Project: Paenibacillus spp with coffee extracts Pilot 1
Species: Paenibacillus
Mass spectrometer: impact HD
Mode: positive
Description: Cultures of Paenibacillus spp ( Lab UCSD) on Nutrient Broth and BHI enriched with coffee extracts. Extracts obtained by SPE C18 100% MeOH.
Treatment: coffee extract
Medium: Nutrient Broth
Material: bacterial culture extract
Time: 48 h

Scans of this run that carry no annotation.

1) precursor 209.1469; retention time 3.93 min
125.0814:999 209.1470:160 82.0208:133 167.0972:131 126.0845:44

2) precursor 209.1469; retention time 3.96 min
125.0815:999 82.0212:153 209.1476:147 167.0960:123 138.1035:54 70.0321:54 154.0499:48 98.0305:45

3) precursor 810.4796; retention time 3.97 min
229.1382:999 183.1288:554 469.2386:339 372.1832:157 230.1412:155 439.2859:147 70.0316:115 211.1262:113 582.3237:92 470.2425:91

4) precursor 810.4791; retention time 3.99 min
229.1382:999 183.1290:423 469.2388:267 372.1839:144 70.0318:130 230.1413:115 439.2871:108 211.1259:85 470.2448:85 86.0657:69

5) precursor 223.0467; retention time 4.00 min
208.9939:999 190.9816:720 207.0142:654 209.9942:145 210.9930:91 191.9829:87 196.9557:77 73.0149:77 151.0016:77 208.0145:74

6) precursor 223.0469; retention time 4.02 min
208.9936:999 207.0137:565 190.9820:538 209.9962:131 169.0129:105 151.0024:96 191.9816:63 210.9916:57 208.0181:46 192.9782:43

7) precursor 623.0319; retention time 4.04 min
540.0032:999 623.0309:705 477.9851:445 558.0147:332 393.9635:262 475.9889:232 455.9825:190 415.9659:174 413.9712:174 331.9432:150

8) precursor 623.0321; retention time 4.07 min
540.0041:999 623.0317:705 477.9856:405 558.0148:349 475.9903:248 393.9639:242 455.9829:194 413.9696:168 415.9661:154 331.9433:130

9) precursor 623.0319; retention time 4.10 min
540.0036:999 623.0317:706 477.9848:400 558.0141:331 393.9640:272 475.9896:264 455.9819:220 413.9702:190 415.9659:151 331.9441:145

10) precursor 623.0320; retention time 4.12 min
540.0033:999 623.0311:695 477.9850:406 558.0145:333 393.9629:259 475.9892:235 455.9831:226 413.9703:176 415.9666:142 331.9434:131

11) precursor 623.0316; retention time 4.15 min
540.0036:999 623.0313:705 477.9852:396 558.0145:334 393.9632:245 475.9895:241 455.9827:210 413.9708:147 331.9445:142 415.9661:136

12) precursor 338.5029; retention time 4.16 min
110.0437:999 244.1501:508 129.0772:336 130.0611:270 84.0499:234 120.0535:215 147.0880:165 70.0320:160 199.0693:135 144.0576:124

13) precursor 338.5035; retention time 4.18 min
110.0431:999 244.1501:396 147.0901:290 84.0502:246 129.0773:238 217.1152:199 70.0320:177 292.9731:129 130.0598:120 266.1479:108

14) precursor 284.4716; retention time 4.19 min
110.0434:999 156.0536:615 211.1016:472 235.1026:287 70.0316:250 185.0855:136 112.0577:122 207.1052:120 169.0761:119 111.0478:109

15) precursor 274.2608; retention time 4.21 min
274.2607:999 256.2493:208 88.0452:115 106.0580:99 230.2305:44 70.0319:40 257.2520:29 102.0618:28 212.2214:20 191.0662:20

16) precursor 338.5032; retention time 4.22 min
110.0433:999 244.1505:507 129.0775:254 130.0606:228 147.0883:228 120.0542:203 84.0488:152 336.2377:144 70.0322:128 155.0695:126

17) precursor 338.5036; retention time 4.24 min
110.0438:999 244.1507:369 129.0773:264 120.0543:230 84.0498:226 292.9727:218 147.0889:203 70.0320:182 130.0601:167 266.1467:133

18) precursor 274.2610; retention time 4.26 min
274.2601:999 256.2488:180 88.0449:118 106.0579:71 70.0317:35 230.2310:34 102.0628:33 257.2530:26 117.0427:25 191.0672:23

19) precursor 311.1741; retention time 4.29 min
209.0992:999 153.0318:278 191.0871:186 111.0165:148 237.0960:112 210.1029:111 181.1025:107 181.0298:54 125.0334:50 163.0905:48

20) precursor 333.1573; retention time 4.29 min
333.1576:999 110.0429:228 120.0548:148 84.0506:125 277.0876:120 234.1326:112 70.0327:94 188.1234:83 211.1238:70 167.0634:68

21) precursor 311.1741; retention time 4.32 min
209.0997:999 153.0324:308 191.0881:153 111.0173:135 210.1035:106 181.1022:97 237.0955:85 185.0524:72 125.0337:71 163.0894:65

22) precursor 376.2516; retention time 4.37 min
376.2514:999 302.1745:360 292.1895:311 209.1107:226 293.1762:160 275.1626:123 218.1114:93 303.1772:80 208.1268:68 358.2411:37

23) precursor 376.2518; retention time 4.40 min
376.2513:999 302.1746:410 292.1897:368 209.1109:280 293.1751:202 275.1626:183 218.1116:113 303.1774:71 208.1268:61 125.0453:52

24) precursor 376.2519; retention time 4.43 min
376.2510:999 302.1748:395 292.1894:363 209.1109:300 293.1753:185 275.1621:162 218.1114:114 303.1783:86 208.1259:83 125.0448:50

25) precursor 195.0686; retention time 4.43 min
138.0418:999 195.0684:283 110.0435:267 123.0164:156 83.0290:85 109.0113:45

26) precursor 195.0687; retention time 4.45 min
138.0417:999 110.0432:276 195.0680:220 123.0164:199 83.0286:75 109.0115:46 154.0507:41

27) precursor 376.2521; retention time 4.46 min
376.2512:999 293.1715:219 130.9763:216 292.1898:216 302.1717:189 318.2322:156 110.0454:118 209.1136:114 112.0588:90 303.1812:77

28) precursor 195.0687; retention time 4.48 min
138.0417:999 110.0437:338 195.0677:276 123.0164:222 83.0290:84 109.0126:65 139.0441:43

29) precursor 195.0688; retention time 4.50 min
138.0417:999 110.0437:298 195.0674:274 123.0170:154 121.0015:99 95.0199:86 83.0287:81 109.0109:53 98.0310:43

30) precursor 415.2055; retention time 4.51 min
119.0588:999 120.0620:151 135.0551:117 107.0579:108 91.0236:58

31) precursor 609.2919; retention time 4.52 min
195.0682:999 119.0586:633 135.0563:247 196.0708:117 138.0419:92 120.0609:74 437.1839:49 136.0603:41

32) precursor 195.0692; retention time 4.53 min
138.0415:999 110.0434:346 195.0690:268 123.0164:199 121.0025:178 95.0193:128 83.0290:124 98.0307:49 109.0115:46 139.0443:46

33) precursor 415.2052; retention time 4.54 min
119.0592:999 135.0554:130 107.0572:112 120.0624:94 91.0243:42

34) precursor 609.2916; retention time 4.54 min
195.0685:999 119.0590:578 135.0561:234 196.0709:110 107.0586:65 120.0618:53 136.0587:52

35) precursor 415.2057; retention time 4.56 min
119.0588:999 135.0552:111 120.0601:107 107.0573:103 110.0434:90 315.1759:82 91.0239:50 70.0297:49 353.1886:47 136.0547:44

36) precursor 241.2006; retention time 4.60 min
98.9458:999 116.9592:192 134.9699:118 120.0534:62 152.9843:60 93.0413:58 110.0418:44

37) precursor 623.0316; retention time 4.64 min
540.0032:999 623.0311:657 477.9851:380 558.0153:345 393.9639:255 475.9887:229 455.9827:216 413.9703:171 331.9439:142 415.9672:141

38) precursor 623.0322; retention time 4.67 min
540.0041:999 623.0316:739 477.9847:408 558.0146:361 393.9639:266 475.9887:261 455.9822:241 413.9706:180 331.9435:167 415.9660:150

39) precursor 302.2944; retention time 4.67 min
302.2935:999 284.2833:246 88.0448:110 106.0588:102 285.2862:64 102.0638:60 258.2645:46 110.0424:31 120.0526:29 91.0242:26

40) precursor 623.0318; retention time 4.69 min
540.0035:999 623.0315:713 477.9846:387 558.0140:332 393.9633:249 475.9897:233 455.9828:230 413.9716:150 331.9434:142 415.9662:131

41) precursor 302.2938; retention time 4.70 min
302.2935:999 284.2823:186 106.0583:167 88.0433:47 285.2851:42 95.0593:41 129.0761:38 120.0536:34 102.0632:33 110.0431:33

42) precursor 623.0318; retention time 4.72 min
540.0031:999 623.0317:661 477.9853:431 558.0148:370 393.9631:294 475.9895:274 455.9820:232 413.9707:193 415.9657:172 331.9438:156

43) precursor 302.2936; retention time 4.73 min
302.2929:999 284.2822:287 106.0585:120 285.2845:100 88.0447:95 98.9459:61 110.0447:59 102.0627:50 120.0540:46 157.0834:46

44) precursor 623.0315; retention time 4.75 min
540.0033:999 623.0313:729 477.9849:447 558.0154:378 393.9635:275 475.9886:248 455.9821:234 413.9706:186 331.9436:161 415.9663:155

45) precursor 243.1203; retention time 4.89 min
98.9462:999 116.9590:408 120.0540:137 154.0519:125 134.9718:117 152.9846:72 243.1184:60 98.0305:55 158.9745:50 81.0378:50

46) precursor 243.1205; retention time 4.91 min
98.9465:999 116.9590:360 134.9726:172 243.1217:70 152.9849:68 124.0620:59 70.0311:51 154.0500:49 95.0535:49 120.0541:48

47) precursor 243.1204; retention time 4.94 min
98.9461:999 116.9585:607 134.9721:252 154.0522:149 120.0549:100 152.9839:81 150.0907:77 70.0330:60 148.0601:58 124.0621:55

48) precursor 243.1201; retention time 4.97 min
98.9461:999 116.9585:441 120.0544:126 134.9716:107 154.0510:89 124.0612:59

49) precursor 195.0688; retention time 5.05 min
138.0419:999 110.0437:261 195.0688:245 123.0165:218 83.0291:110 139.0474:43

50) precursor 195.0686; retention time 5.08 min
138.0415:999 110.0432:376 195.0681:281 123.0163:176 83.0292:113 98.0306:72 109.0121:50 139.0453:45 70.0311:43

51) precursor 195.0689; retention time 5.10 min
138.0417:999 195.0683:241 110.0435:240 123.0173:160 83.0296:88

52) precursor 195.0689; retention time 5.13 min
138.0418:999 110.0431:302 195.0684:263 123.0168:210 83.0290:104 109.0110:68 98.0303:42

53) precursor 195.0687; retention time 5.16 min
138.0419:999 110.0433:242 195.0689:234 123.0170:135 83.0298:87 109.0118:43 139.0454:43

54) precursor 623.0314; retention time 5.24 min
540.0039:999 623.0322:804 477.9856:448 558.0139:370 393.9628:298 475.9899:287 455.9828:242 413.9698:200 415.9661:184 331.9437:158

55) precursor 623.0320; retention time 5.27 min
540.0036:999 623.0312:674 477.9844:362 558.0157:346 393.9634:258 475.9899:241 455.9829:213 415.9652:156 413.9708:155 331.9443:129

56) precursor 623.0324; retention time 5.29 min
540.0040:999 623.0314:698 477.9857:441 558.0145:317 393.9639:267 475.9892:247 455.9832:232 413.9702:172 331.9438:157 415.9658:137

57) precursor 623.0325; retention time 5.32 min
540.0036:999 623.0317:663 477.9860:394 558.0153:316 393.9640:271 455.9834:217 475.9899:198 413.9709:154 331.9449:146 415.9671:137

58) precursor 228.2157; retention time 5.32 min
228.2161:999 88.0448:113 158.1317:69 102.0633:69 130.0961:69 124.0610:67 181.0776:43

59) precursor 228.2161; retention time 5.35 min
228.2157:999 88.0460:221 102.0618:122 116.0822:78 85.0333:65 125.0450:49 83.0545:46 116.9393:44 71.0154:43 107.0326:37

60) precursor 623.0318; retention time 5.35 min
540.0042:999 623.0309:679 477.9861:385 558.0157:345 393.9630:241 475.9899:236 455.9834:194 413.9700:159 331.9443:138 415.9673:136
